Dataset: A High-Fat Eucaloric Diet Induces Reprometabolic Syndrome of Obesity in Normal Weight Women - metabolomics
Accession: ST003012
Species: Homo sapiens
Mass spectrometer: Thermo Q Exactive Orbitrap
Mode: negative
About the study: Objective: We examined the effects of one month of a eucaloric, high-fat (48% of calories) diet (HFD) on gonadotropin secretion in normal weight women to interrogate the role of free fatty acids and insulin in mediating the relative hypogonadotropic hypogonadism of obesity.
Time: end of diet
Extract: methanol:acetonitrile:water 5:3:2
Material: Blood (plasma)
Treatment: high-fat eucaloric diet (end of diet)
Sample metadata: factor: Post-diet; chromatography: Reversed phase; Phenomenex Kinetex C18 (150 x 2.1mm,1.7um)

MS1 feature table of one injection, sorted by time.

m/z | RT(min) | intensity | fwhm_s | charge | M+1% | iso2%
449.130 | 1.94 | 5.6e4 | 3 | - | - | -
165.019 | 1.94 | 5.5e4 | 7 | - | - | -
155.107 | 1.94 | 3.8e4 | 2 | - | - | -
297.075 | 1.95 | 1.6e5 | 4 | - | - | -
367.216 | 1.95 | 9.0e4 | 2 | - | - | -
273.135 | 1.95 | 4.8e4 | 2 | - | - | -
165.091 | 1.95 | 3.7e5 | 4 | 1 | 13 | -
407.208 | 1.95 | 1.4e5 | 2 | - | - | -
183.102 | 1.95 | 1.0e5 | 4 | - | - | -
588.331 | 1.95 | 9.1e4 | 5 | - | - | -
391.195 | 1.95 | 8.3e4 | 3 | - | - | -
101.932 | 1.95 | 6.9e4 | 12 | - | - | -
279.124 | 1.95 | 6.7e4 | 8 | - | - | -
305.180 | 1.95 | 6.0e4 | 8 | - | - | -
287.150 | 1.95 | 5.4e4 | 2 | - | - | -
931.998 | 1.95 | 4.8e4 | 4 | 2 | 88 | -
337.206 | 1.96 | 3.8e5 | 2 | - | - | -
201.149 | 1.96 | 2.8e5 | 4 | - | - | -
297.120 | 1.96 | 2.1e5 | 5 | - | - | -
162.099 | 1.96 | 1.4e5 | 4 | - | - | -
305.033 | 1.96 | 1.2e5 | 5 | - | - | -
303.200 | 1.96 | 8.9e4 | 2 | - | - | -
761.582 | 1.96 | 8.7e4 | 18 | 1 | 51 | -
251.113 | 1.96 | 7.2e4 | 6 | - | - | -
653.303 | 1.96 | 5.7e4 | 1 | - | - | -
108.005 | 1.96 | 5.2e4 | 8 | - | - | -
213.186 | 1.96 | 4.4e4 | 5 | - | - | -
150.001 | 1.96 | 3.0e5 | 2 | - | - | -
854.499 | 1.96 | 2.9e5 | 8 | 1 | 57 | 26
125.023 | 1.96 | 8.8e4 | 15 | - | - | -
225.113 | 1.96 | 8.3e4 | 7 | - | - | -
269.176 | 1.96 | 8.1e4 | 14 | - | - | -
284.104 | 1.96 | 8.0e4 | 4 | - | - | -
205.107 | 1.96 | 6.4e4 | 4 | - | - | -
329.198 | 1.96 | 6.1e4 | 4 | - | - | -
99.006 | 1.96 | 5.5e4 | 18 | - | - | -
349.205 | 1.96 | 5.5e4 | 2 | - | - | -
859.532 | 1.96 | 4.2e4 | 3 | - | - | -
238.098 | 1.96 | 4.1e4 | 2 | - | - | -
524.279 | 1.97 | 3.5e5 | 10 | 1 | 39 | -
